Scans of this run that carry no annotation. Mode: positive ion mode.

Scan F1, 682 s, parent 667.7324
666.207 = 100 / 665.954 = 63 / 226.956 = 33 / 525.352 = 18 / 438.291 = 18 / 496.333 = 16 / 554.372 = 16 / 409.272 = 14 / 467.307 = 14 / 554.876 = 12 / 583.395 = 11 / 87.051 = 10 / 158.973 = 10 / 447.292 = 10 / 388.244 = 9 / 402.258 = 8 / 380.248 = 8 / 496.834 = 8 / 612.399 = 7 / 612.915 = 7 / 475.811 = 7 / 351.230 = 7 / 641.426 = 7 / 533.342 = 7 / 429.290 = 6 / 475.310 = 6 / 540.860 = 6 / 524.342 = 6 / 117.099 = 6

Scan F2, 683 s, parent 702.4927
226.955 = 100 / 87.050 = 51 / 698.955 = 47 / 699.468 = 43 / 117.098 = 39 / 158.970 = 25 / 362.932 = 23 / 496.323 = 21 / 233.179 = 21 / 203.131 = 20 / 409.277 = 18 / 467.321 = 18 / 690.458 = 16 / 621.417 = 16 / 157.128 = 15 / 690.121 = 15 / 175.136 = 14 / 539.347 = 14 / 496.835 = 14 / 417.255 = 14 / 690.799 = 12 / 438.301 = 12 / 612.416 = 12 / 157.109 = 12 / 313.202 = 12

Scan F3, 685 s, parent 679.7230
677.218 = 100 / 677.469 = 86 / 677.409 = 84 / 676.964 = 55 / 677.717 = 46 / 554.379 = 23 / 677.976 = 21 / 525.354 = 12 / 438.290 = 11 / 642.447 = 11 / 496.825 = 10 / 641.939 = 10 / 409.268 = 10 / 467.316 = 10 / 460.303 = 10 / 233.180 = 9 / 380.252 = 9 / 612.918 = 9 / 676.453 = 9 / 518.352 = 9 / 555.872 = 9 / 447.294 = 8 / 468.306 = 8 / 526.360 = 8 / 402.257 = 8 / 659.704 = 8 / 157.132 = 8 / 666.466 = 8 / 621.423 = 7 / 439.275 = 7

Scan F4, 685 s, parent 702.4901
226.956 = 100 / 698.955 = 62 / 702.483 = 55 / 699.458 = 49 / 699.970 = 38 / 158.970 = 32 / 87.052 = 32 / 175.137 = 29 / 117.096 = 26 / 389.258 = 25 / 233.181 = 23 / 115.083 = 19 / 438.289 = 18 / 475.294 = 18 / 511.340 = 17 / 447.295 = 16 / 621.422 = 16 / 417.255 = 15 / 467.317 = 15 / 525.359 = 15 / 409.272 = 15 / 482.319 = 15 / 229.147 = 15 / 656.438 = 14 / 157.129 = 14 / 700.977 = 14 / 468.312 = 14

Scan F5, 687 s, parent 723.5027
87.051 = 100 / 203.131 = 57 / 226.957 = 45 / 117.098 = 44 / 583.408 = 41 / 706.480 = 41 / 175.138 = 36 / 706.724 = 32 / 216.925 = 32 / 720.791 = 31 / 642.428 = 30 / 200.127 = 28 / 467.820 = 27 / 706.981 = 27 / 709.470 = 26 / 710.150 = 25 / 157.108 = 24 / 389.258 = 24 / 721.495 = 24 / 563.370 = 23 / 158.970 = 22 / 291.218 = 21 / 157.128 = 21 / 233.182 = 21 / 496.326 = 21 / 720.458 = 21 / 721.169 = 20 / 352.897 = 20 / 371.245 = 20 / 99.087 = 20 / 493.659 = 20

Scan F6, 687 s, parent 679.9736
677.410 = 100 / 677.214 = 99 / 677.465 = 89 / 677.712 = 58 / 676.965 = 52 / 678.413 = 45 / 677.970 = 24 / 631.409 = 16 / 678.222 = 15 / 525.350 = 14 / 496.834 = 13 / 438.279 = 12 / 409.270 = 12 / 584.386 = 11 / 496.329 = 10 / 583.403 = 10 / 676.450 = 9 / 612.415 = 8 / 158.975 = 8 / 371.246 = 8 / 117.098 = 8 / 99.088 = 8 / 362.824 = 8 / 175.136 = 7 / 233.180 = 7 / 613.412 = 7 / 487.317 = 7 / 380.762 = 7 / 526.350 = 7 / 467.308 = 7 / 447.292 = 6 / 545.365 = 6 / 666.218 = 6 / 676.832 = 6

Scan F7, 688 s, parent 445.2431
445.243 = 100 / 399.238 = 43 / 443.340 = 30 / 443.301 = 24 / 175.038 = 12 / 378.086 = 7 / 341.199 = 6 / 400.238 = 6 / 176.069 = 5 / 158.970 = 5

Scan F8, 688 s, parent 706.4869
706.484 = 100 / 226.955 = 38 / 703.482 = 27 / 702.979 = 24 / 703.230 = 20 / 117.097 = 19 / 704.969 = 17 / 704.470 = 17 / 409.266 = 15 / 87.051 = 13 / 703.746 = 11 / 380.250 = 11 / 612.913 = 11 / 186.130 = 10 / 389.251 = 10 / 438.284 = 9 / 702.735 = 9 / 447.294 = 8 / 525.353 = 8 / 641.947 = 8 / 669.440 = 8 / 175.138 = 8 / 395.254 = 7 / 431.286 = 7 / 158.970 = 7 / 554.870 = 7 / 362.925 = 7 / 489.323 = 7 / 687.963 = 7 / 496.338 = 7 / 429.277 = 7 / 656.431 = 7 / 621.427 = 7 / 505.337 = 7 / 690.142 = 7

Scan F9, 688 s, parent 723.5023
87.051 = 100 / 720.480 = 41 / 117.097 = 40 / 200.126 = 37 / 720.996 = 31 / 175.137 = 27 / 313.201 = 26 / 525.356 = 25 / 702.987 = 24 / 721.244 = 23 / 467.310 = 22 / 670.970 = 22 / 707.480 = 21 / 226.957 = 21 / 409.273 = 20 / 476.303 = 19 / 721.474 = 19 / 417.246 = 19 / 621.426 = 19 / 261.174 = 18 / 496.330 = 17 / 583.400 = 17 / 679.466 = 16 / 203.131 = 16 / 612.423 = 16

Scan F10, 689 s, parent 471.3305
471.332 = 100 / 135.010 = 9 / 469.367 = 5

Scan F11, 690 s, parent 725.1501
725.152 = 100 / 87.051 = 32 / 117.096 = 8 / 233.179 = 8 / 706.717 = 7 / 200.127 = 7 / 226.955 = 7 / 203.133 = 6 / 583.390 = 6 / 496.827 = 6 / 706.978 = 6 / 707.219 = 5 / 175.137 = 5 / 525.357 = 5 / 554.369 = 5 / 467.318 = 4 / 706.476 = 4 / 371.252 = 4 / 417.243 = 4 / 599.401 = 4 / 706.151 = 4 / 612.917 = 4 / 380.248 = 4 / 671.461 = 4 / 705.460 = 4

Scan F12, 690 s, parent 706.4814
706.478 = 100 / 226.955 = 35 / 703.235 = 35 / 702.980 = 33 / 702.730 = 24 / 704.972 = 16 / 703.483 = 15 / 158.968 = 14 / 704.470 = 14 / 175.138 = 14 / 409.266 = 13 / 389.252 = 10 / 496.336 = 10 / 87.051 = 10 / 157.127 = 10 / 583.398 = 9 / 117.098 = 9 / 690.478 = 9 / 703.716 = 8 / 670.458 = 8 / 612.420 = 8 / 704.293 = 7 / 371.243 = 7 / 432.273 = 7 / 469.312 = 7 / 576.392 = 7 / 505.338 = 7 / 519.346 = 7 / 447.295 = 6 / 380.257 = 6 / 621.418 = 6 / 525.362 = 6 / 438.288 = 6 / 641.432 = 6 / 554.381 = 6 / 583.887 = 6

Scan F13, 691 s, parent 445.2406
445.242 = 100 / 443.334 = 26 / 399.239 = 25 / 400.238 = 8 / 176.072 = 6 / 175.039 = 6 / 90.983 = 5

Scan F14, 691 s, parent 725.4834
725.484 = 100 / 87.052 = 18 / 203.133 = 15 / 496.334 = 12 / 226.955 = 11 / 706.477 = 11 / 706.730 = 11 / 709.819 = 10 / 115.082 = 8 / 709.474 = 8 / 533.335 = 8 / 216.928 = 8 / 438.289 = 8 / 475.284 = 7 / 117.094 = 7 / 319.214 = 7 / 584.392 = 7 / 591.369 = 7 / 186.129 = 6 / 710.152 = 6 / 650.422 = 6 / 583.395 = 6 / 670.461 = 6 / 81.039 = 6 / 409.773 = 6

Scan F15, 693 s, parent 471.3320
471.330 = 100 / 135.008 = 5

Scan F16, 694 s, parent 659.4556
659.454 = 100 / 438.294 = 25 / 226.957 = 18 / 467.813 = 15 / 525.354 = 15 / 409.269 = 14 / 158.969 = 14 / 467.307 = 14 / 496.332 = 14 / 447.296 = 13 / 612.426 = 13 / 554.883 = 13 / 555.375 = 12 / 525.856 = 12 / 117.098 = 11 / 656.461 = 11 / 482.322 = 11 / 218.926 = 10 / 216.928 = 10 / 583.883 = 10 / 518.851 = 9 / 389.252 = 9 / 90.984 = 9 / 526.367 = 9 / 438.790 = 9 / 496.832 = 9 / 342.226 = 8 / 621.423 = 8 / 380.746 = 8 / 448.300 = 8 / 598.907 = 8 / 175.136 = 8 / 313.206 = 8 / 657.383 = 8 / 511.340 = 7 / 540.367 = 7

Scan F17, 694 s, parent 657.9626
226.955 = 100 / 438.293 = 47 / 409.273 = 46 / 654.929 = 36 / 216.929 = 36 / 505.340 = 29 / 654.433 = 26 / 389.259 = 25 / 467.312 = 25 / 612.409 = 25 / 496.331 = 24 / 453.290 = 23 / 554.880 = 23 / 583.398 = 23 / 447.304 = 21 / 467.808 = 21 / 380.756 = 21 / 477.306 = 21 / 175.138 = 20 / 621.417 = 20

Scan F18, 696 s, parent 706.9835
706.979 = 100 / 705.464 = 69 / 703.484 = 30 / 704.475 = 29 / 496.337 = 29 / 467.313 = 24 / 226.956 = 24 / 175.138 = 24 / 704.969 = 23 / 380.251 = 21 / 554.376 = 20 / 438.291 = 20 / 402.262 = 20 / 525.352 = 19 / 518.354 = 18 / 115.082 = 17 / 389.252 = 17 / 447.294 = 17 / 117.099 = 16 / 158.968 = 16 / 641.428 = 16 / 424.276 = 15 / 439.285 = 15 / 87.052 = 14 / 555.370 = 14 / 577.385 = 14 / 670.960 = 14 / 186.131 = 13 / 670.465 = 13 / 547.359 = 13 / 569.382 = 13 / 679.461 = 13 / 374.226 = 12 / 642.427 = 12 / 409.266 = 12 / 490.315 = 12

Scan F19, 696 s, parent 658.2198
226.956 = 100 / 467.316 = 55 / 496.336 = 54 / 158.970 = 53 / 447.301 = 48 / 117.096 = 38 / 108.093 = 37 / 612.419 = 35 / 655.421 = 35 / 554.372 = 34 / 216.928 = 32 / 525.356 = 31 / 641.430 = 29 / 505.343 = 27 / 90.986 = 26 / 409.772 = 26 / 656.444 = 26 / 409.269 = 26 / 162.055 = 25

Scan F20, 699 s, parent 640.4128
640.411 = 100 / 637.194 = 25 / 637.442 = 24 / 87.050 = 14 / 617.402 = 10 / 226.952 = 9 / 158.966 = 6 / 637.690 = 6 / 216.928 = 6 / 162.055 = 5 / 163.000 = 5 / 90.985 = 5

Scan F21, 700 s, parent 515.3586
515.360 = 100 / 175.039 = 10 / 176.071 = 5 / 90.983 = 4 / 158.972 = 4 / 469.312 = 4

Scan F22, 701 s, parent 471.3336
471.332 = 100 / 469.322 = 5 / 336.067 = 4

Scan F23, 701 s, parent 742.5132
739.515 = 100 / 87.051 = 87 / 739.261 = 75 / 739.004 = 72 / 739.758 = 71 / 740.005 = 52 / 740.505 = 38 / 117.096 = 31 / 203.133 = 30 / 175.140 = 27 / 729.167 = 23 / 740.190 = 21 / 724.751 = 21 / 158.969 = 17 / 739.946 = 17 / 740.263 = 17 / 115.081 = 16 / 438.797 = 16 / 475.295 = 16 / 725.482 = 16 / 740.852 = 16 / 724.997 = 16 / 496.343 = 16 / 591.379 = 15 / 425.271 = 15 / 255.163 = 15 / 533.328 = 15 / 702.980 = 15 / 729.508 = 15 / 226.955 = 14 / 729.251 = 14

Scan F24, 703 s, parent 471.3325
471.332 = 100 / 469.352 = 4

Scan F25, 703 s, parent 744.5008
744.496 = 100 / 87.051 = 34 / 203.132 = 12 / 742.504 = 12 / 742.758 = 9 / 475.309 = 9 / 117.096 = 8 / 724.752 = 8 / 229.148 = 7 / 729.497 = 7 / 200.127 = 6 / 261.175 = 6 / 341.197 = 6 / 489.329 = 6 / 728.493 = 6 / 510.333 = 6 / 233.176 = 6 / 729.176 = 5 / 226.955 = 5 / 145.090 = 5 / 423.273 = 5 / 481.315 = 5 / 81.038 = 5 / 741.490 = 5

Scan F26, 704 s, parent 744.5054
744.499 = 100 / 743.004 = 28 / 87.051 = 24 / 742.758 = 13 / 203.136 = 9 / 417.253 = 8 / 742.502 = 8 / 200.126 = 8 / 438.290 = 7 / 233.179 = 7 / 725.483 = 7 / 175.138 = 7 / 117.097 = 6 / 729.507 = 6 / 728.747 = 6 / 707.464 = 6 / 226.956 = 6 / 728.829 = 6 / 159.146 = 5 / 261.172 = 5 / 725.159 = 5 / 555.367 = 5 / 476.303 = 5 / 729.156 = 4 / 702.979 = 4 / 591.370 = 4 / 316.205 = 4 / 724.789 = 4 / 577.382 = 4 / 706.720 = 4 / 706.989 = 4 / 429.290 = 4 / 724.504 = 4 / 726.156 = 4

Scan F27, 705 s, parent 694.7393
226.958 = 100 / 691.468 = 98 / 691.728 = 71 / 438.290 = 60 / 691.981 = 54 / 216.925 = 47 / 87.051 = 44 / 525.354 = 39 / 467.313 = 39 / 692.232 = 39 / 692.466 = 37 / 409.773 = 37 / 389.251 = 35 / 583.387 = 32 / 233.180 = 28 / 563.374 = 27 / 117.098 = 26 / 612.420 = 25 / 158.967 = 25 / 175.136 = 25 / 496.326 = 24 / 554.373 = 24 / 641.439 = 24 / 429.284 = 23 / 439.284 = 22 / 409.280 = 22 / 612.919 = 20 / 642.451 = 19 / 496.844 = 19 / 352.893 = 18 / 497.323 = 18 / 621.414 = 18 / 447.297 = 17 / 681.466 = 16

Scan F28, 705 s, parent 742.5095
739.261 = 100 / 87.051 = 89 / 739.513 = 80 / 740.012 = 78 / 258.169 = 61 / 739.765 = 59 / 739.010 = 57 / 740.505 = 50 / 203.133 = 50 / 117.098 = 47 / 742.509 = 36 / 740.264 = 35 / 175.139 = 30 / 115.081 = 27 / 233.181 = 26 / 728.494 = 25 / 740.175 = 25 / 739.721 = 23 / 423.270 = 22 / 99.087 = 22 / 409.273 = 22 / 613.413 = 22 / 319.217 = 22 / 475.286 = 22 / 591.388 = 22 / 261.172 = 21 / 341.202 = 21 / 533.324 = 21 / 158.968 = 21 / 394.248 = 21 / 707.469 = 20

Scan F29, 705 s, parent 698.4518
695.729 = 100 / 695.479 = 83 / 695.974 = 65 / 695.228 = 39 / 696.227 = 34 / 698.455 = 24 / 226.956 = 21 / 694.980 = 16 / 696.472 = 14 / 87.052 = 11 / 158.969 = 9 / 90.983 = 5 / 696.725 = 5 / 695.608 = 4

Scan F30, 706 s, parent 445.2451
445.245 = 100 / 399.241 = 31 / 443.334 = 21 / 443.305 = 18 / 400.244 = 10 / 158.971 = 8 / 175.039 = 8 / 176.071 = 8 / 90.982 = 8 / 378.076 = 6 / 107.972 = 5

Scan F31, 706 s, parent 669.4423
666.458 = 100 / 666.208 = 91 / 666.715 = 58 / 665.959 = 47 / 226.956 = 24 / 666.961 = 23 / 158.970 = 22 / 667.109 = 13 / 667.454 = 12 / 667.215 = 9 / 87.052 = 8 / 667.791 = 7 / 157.128 = 5 / 90.984 = 4

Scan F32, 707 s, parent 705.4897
702.984 = 100 / 226.955 = 98 / 702.731 = 90 / 703.238 = 85 / 702.478 = 76 / 703.488 = 51 / 158.969 = 31 / 362.930 = 20 / 703.739 = 18 / 684.973 = 16 / 703.987 = 16 / 117.097 = 15 / 525.356 = 14 / 403.256 = 14 / 467.309 = 14 / 613.411 = 13 / 583.406 = 12 / 389.255 = 12 / 699.981 = 11 / 554.365 = 10 / 670.945 = 10 / 679.463 = 10 / 612.417 = 10 / 157.126 = 10 / 87.051 = 9 / 409.269 = 9 / 569.400 = 9 / 380.249 = 9 / 438.294 = 9 / 583.381 = 9 / 583.906 = 8 / 548.359 = 8 / 380.756 = 8

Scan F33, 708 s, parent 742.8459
87.051 = 100 / 739.510 = 96 / 739.265 = 65 / 739.764 = 57 / 175.137 = 49 / 740.001 = 30 / 475.284 = 28 / 740.510 = 28 / 117.096 = 28 / 533.317 = 24 / 233.178 = 23 / 200.127 = 23 / 739.001 = 23 / 342.202 = 22 / 703.226 = 22 / 729.495 = 22 / 713.483 = 21 / 261.170 = 20 / 203.133 = 19 / 371.244 = 19 / 542.697 = 18 / 597.354 = 17 / 729.833 = 16 / 90.984 = 16 / 482.303 = 16 / 216.928 = 16 / 313.207 = 15

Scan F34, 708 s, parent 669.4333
666.457 = 100 / 666.209 = 91 / 666.708 = 47 / 669.435 = 41 / 665.956 = 37 / 226.956 = 25 / 666.956 = 23 / 667.463 = 15 / 667.215 = 13 / 158.970 = 13 / 666.781 = 11 / 90.984 = 8 / 667.778 = 7 / 87.051 = 5 / 667.101 = 5

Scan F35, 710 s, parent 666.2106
666.209 = 100 / 226.956 = 38 / 158.969 = 18 / 583.396 = 11 / 525.361 = 10 / 554.874 = 10 / 438.283 = 9 / 87.051 = 8 / 380.253 = 8 / 496.334 = 8 / 467.811 = 8 / 467.324 = 8 / 389.255 = 7 / 409.270 = 7 / 612.415 = 7 / 447.292 = 7 / 554.376 = 6 / 641.434 = 6 / 563.377 = 5 / 90.984 = 5 / 377.250 = 5 / 612.913 = 5 / 438.795 = 5 / 117.099 = 5 / 621.418 = 5 / 357.907 = 4 / 583.901 = 4 / 371.244 = 4 / 496.834 = 4

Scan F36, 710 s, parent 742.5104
739.260 = 100 / 739.014 = 51 / 87.051 = 50 / 739.511 = 41 / 203.134 = 39 / 739.751 = 33 / 117.098 = 28 / 200.128 = 25 / 742.505 = 23 / 233.185 = 18 / 740.010 = 18 / 707.451 = 17 / 417.250 = 17 / 740.502 = 14 / 175.135 = 14 / 739.831 = 14 / 81.038 = 14 / 728.826 = 14 / 145.092 = 14 / 226.957 = 14 / 157.125 = 13 / 467.822 = 12 / 738.739 = 12 / 740.182 = 11 / 563.380 = 11 / 423.259 = 10 / 725.001 = 10 / 738.520 = 10 / 158.969 = 10 / 438.289 = 10 / 261.174 = 9

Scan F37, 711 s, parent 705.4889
702.731 = 100 / 226.956 = 95 / 702.481 = 90 / 702.984 = 69 / 703.228 = 50 / 703.484 = 36 / 158.970 = 25 / 703.737 = 19 / 525.356 = 16 / 362.928 = 14 / 496.331 = 12 / 409.267 = 11 / 438.294 = 10 / 678.450 = 10 / 431.285 = 9 / 702.915 = 9 / 473.983 = 8 / 87.051 = 7 / 703.678 = 7 / 635.410 = 7 / 430.916 = 7 / 215.150 = 7 / 377.243 = 7 / 453.303 = 7 / 554.872 = 7

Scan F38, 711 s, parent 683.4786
681.216 = 100 / 681.466 = 98 / 680.717 = 85 / 680.969 = 73 / 680.471 = 65 / 226.953 = 56 / 438.281 = 43 / 525.354 = 38 / 681.132 = 33 / 496.335 = 32 / 175.040 = 32 / 175.139 = 29 / 158.972 = 29 / 511.344 = 28 / 540.360 = 27 / 380.247 = 27 / 467.314 = 27 / 681.712 = 25 / 117.095 = 25 / 424.281 = 25 / 505.341 = 23 / 666.461 = 23 / 666.211 = 22 / 605.909 = 22 / 665.956 = 22 / 452.793 = 21 / 218.925 = 21

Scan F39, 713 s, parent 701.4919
226.955 = 100 / 698.453 = 72 / 698.955 = 50 / 699.467 = 28 / 158.968 = 24 / 438.289 = 13 / 362.926 = 12 / 684.719 = 11 / 699.236 = 10 / 699.958 = 10 / 496.326 = 9 / 355.076 = 9 / 467.317 = 8 / 554.376 = 8 / 583.889 = 8 / 511.344 = 7 / 496.834 = 7 / 525.852 = 6 / 684.466 = 6 / 371.240 = 6 / 380.244 = 6 / 409.264 = 6 / 547.861 = 6 / 525.334 = 5 / 583.403 = 5 / 117.097 = 5 / 273.188 = 5 / 389.247 = 5 / 435.958 = 5 / 490.313 = 5 / 503.319 = 5 / 467.808 = 5 / 505.330 = 5 / 203.131 = 5 / 291.224 = 5 / 439.288 = 5

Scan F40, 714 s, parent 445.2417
445.242 = 100 / 443.335 = 22 / 176.071 = 18 / 399.243 = 17 / 443.300 = 15 / 172.040 = 6 / 341.199 = 5

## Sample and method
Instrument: impact
Sample: method: LC-MS C18 positive ESI, maXis Impact; run type: blank
